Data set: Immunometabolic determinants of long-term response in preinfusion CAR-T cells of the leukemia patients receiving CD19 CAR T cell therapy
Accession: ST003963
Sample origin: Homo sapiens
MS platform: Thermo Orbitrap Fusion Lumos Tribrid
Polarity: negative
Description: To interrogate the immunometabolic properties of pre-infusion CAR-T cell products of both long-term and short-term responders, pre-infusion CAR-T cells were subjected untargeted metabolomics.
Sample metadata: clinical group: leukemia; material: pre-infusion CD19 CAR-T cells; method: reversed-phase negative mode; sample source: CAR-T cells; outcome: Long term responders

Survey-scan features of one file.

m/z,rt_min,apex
528.9926,8.54,1.3e5
547.0593,8.54,1.3e5
536.9992,8.54,1.2e5
535.0403,8.54,1.1e5
649.0327,8.54,1.1e5
577.0506,8.54,1.0e5
462.9840,8.54,9.1e4
557.0626,8.54,8.9e4
447.0454,8.54,6.1e4
505.0117,8.54,2.9e5
803.5654,8.54,2.8e5
507.0086,8.54,2.4e5
547.0217,8.54,2.3e5
551.0339,8.54,2.3e5
808.2858,8.54,2.1e5
490.9957,8.54,2.0e5
567.0080,8.54,2.0e5
482.9899,8.54,2.0e5
543.0280,8.54,1.8e5
583.0405,8.54,1.8e5
577.0119,8.54,1.7e5
535.0020,8.54,1.7e5
527.0350,8.54,1.6e5
543.0473,8.54,1.6e5
561.0180,8.54,1.6e5
229.1810,8.54,1.2e5
707.0541,8.54,1.2e5
635.0146,8.54,1.2e5
581.0446,8.54,1.1e5
494.9901,8.54,1.1e5
573.0377,8.54,1.1e5
366.9833,8.54,1.0e5
484.9864,8.54,1.0e5
748.5720,8.54,1.0e5
851.5660,8.54,1.0e5
885.5522,8.54,1.0e5
513.0562,8.54,9.1e4
585.0384,8.54,8.8e4
486.9836,8.54,8.6e4
250.9956,8.54,8.5e4
596.9984,8.54,8.2e4
186.9996,8.54,7.5e4
601.0114,8.54,7.5e4
154.9928,8.54,6.7e4
605.0247,8.55,1.5e5
593.0249,8.55,1.2e5
595.0223,8.55,1.1e5
603.0285,8.55,1.0e5
368.9801,8.55,7.9e4
173.9264,8.56,1.1e5
533.0432,8.57,2.4e5
434.9898,8.57,1.9e5
478.9959,8.57,1.8e5
533.0243,8.57,1.7e5
595.0413,8.57,1.2e5
583.0019,8.57,1.2e5
675.0484,8.57,1.2e5
615.0474,8.57,1.2e5
725.0456,8.57,1.1e5
229.0096,8.57,9.8e4
542.9898,8.57,8.8e4
579.0659,8.57,7.8e4
497.0429,8.57,7.4e4
129.0197,8.57,7.3e4
551.0150,8.58,1.4e5
591.0082,8.58,9.9e4
202.1175,8.59,2.7e5
202.1122,8.59,2.5e5
569.0050,8.59,1.2e5
199.0235,8.59,1.1e5
553.0502,8.59,7.8e4
535.0218,8.60,2.2e5
531.0089,8.60,2.0e5
524.9997,8.60,1.7e5
557.0054,8.60,1.4e5
526.9960,8.60,1.4e5
633.0381,8.60,1.2e5
583.0209,8.60,1.1e5
625.0516,8.60,1.1e5
631.0430,8.60,1.0e5
569.0453,8.60,6.3e4
500.2796,8.61,2.7e5
623.0352,8.61,1.3e5
563.0155,8.62,1.4e5
508.9866,8.62,1.0e5
587.0355,8.62,9.5e4
581.0053,8.62,8.5e4
496.9870,8.62,8.3e4
481.0125,8.63,2.7e5
531.0275,8.63,2.3e5
569.0242,8.63,2.2e5
509.0248,8.63,2.2e5
517.0314,8.63,1.9e5
563.0340,8.63,1.7e5
601.0309,8.63,1.7e5
585.0186,8.63,1.7e5
573.0189,8.63,1.5e5
571.0215,8.63,1.5e5
579.0082,8.63,1.4e5
559.0020,8.63,1.3e5
426.9837,8.63,1.3e5
599.0353,8.63,1.3e5
651.0281,8.63,1.1e5
647.0536,8.63,9.9e4
693.0372,8.63,9.9e4
564.9919,8.63,9.5e4
595.0018,8.63,9.4e4
629.0634,8.63,8.9e4
613.0529,8.63,8.5e4
327.0073,8.63,8.3e4
192.9903,8.63,8.1e4
574.9958,8.63,7.9e4
537.0373,8.63,7.7e4
356.9798,8.63,7.6e4
505.0501,8.63,6.2e4
185.0034,8.63,6.0e4
515.0153,8.64,2.5e5
523.0022,8.64,2.0e5
519.0088,8.64,1.8e5
555.0286,8.64,1.4e5
436.9871,8.64,1.4e5
593.0448,8.64,1.3e5
597.0567,8.64,1.2e5
589.0120,8.64,1.1e5
832.6047,8.64,9.4e4
647.0156,8.64,9.1e4
209.0032,8.64,8.7e4
242.9875,8.64,8.5e4
205.0090,8.64,8.0e4
178.9940,8.64,7.1e4
501.0185,8.65,1.8e5
565.0496,8.65,1.6e5
557.0443,8.65,7.4e4
545.0254,8.66,1.6e5
577.0323,8.66,1.5e5
232.9854,8.66,7.2e4
538.9960,8.67,1.1e5
562.9954,8.67,1.0e5
830.5931,8.68,3.2e5
826.5619,8.68,2.7e5
661.0323,8.68,1.2e5
623.0143,8.68,1.0e5
683.0341,8.68,9.7e4
560.9987,8.68,8.7e4
532.9862,8.68,7.7e4
404.9803,8.68,7.2e4
235.0000,8.68,6.8e4
504.9931,8.69,1.2e5
572.9986,8.69,9.8e4
663.0271,8.69,9.3e4
617.0040,8.69,9.2e4
472.9864,8.69,9.2e4
587.0350,8.69,8.2e4
747.5673,8.70,2.3e5
529.0118,8.70,2.2e5
466.9962,8.70,2.1e5
850.5614,8.70,1.8e5
581.0246,8.70,1.7e5
852.5758,8.70,1.7e5
597.0186,8.70,1.6e5
543.0088,8.70,1.5e5
679.0220,8.70,1.3e5
599.0144,8.70,1.3e5
607.0218,8.70,1.1e5
611.0141,8.70,1.1e5
605.0048,8.70,1.1e5
540.9925,8.70,9.8e4
248.9969,8.70,9.3e4
218.9885,8.70,9.1e4
256.9852,8.70,8.4e4
311.0137,8.70,8.4e4
416.9811,8.70,7.2e4
744.5553,8.70,7.1e4
885.5516,8.70,6.8e4
601.0106,8.70,6.8e4
458.9898,8.71,1.6e5
711.0282,8.71,8.6e4
201.3520,8.73,2.9e5
202.1152,8.73,2.8e5
541.0122,8.73,2.0e5
548.9992,8.73,9.6e4
145.0509,8.73,7.0e4
129.0197,8.73,6.6e4
497.0427,8.73,5.7e4
587.0146,8.73,2.1e5
591.0284,8.73,1.4e5
645.0381,8.73,8.7e4
552.9922,8.73,8.7e4
530.9897,8.73,8.1e4
707.0527,8.73,8.0e4
270.9815,8.73,7.8e4
250.9955,8.73,6.3e4
178.2911,8.74,3.1e5
201.0731,8.74,1.5e5
619.0211,8.74,1.3e5
584.9983,8.74,1.1e5
516.9931,8.74,1.0e5
465.0551,8.74,6.9e4
639.0081,8.75,6.2e4
372.1437,8.76,1.6e5
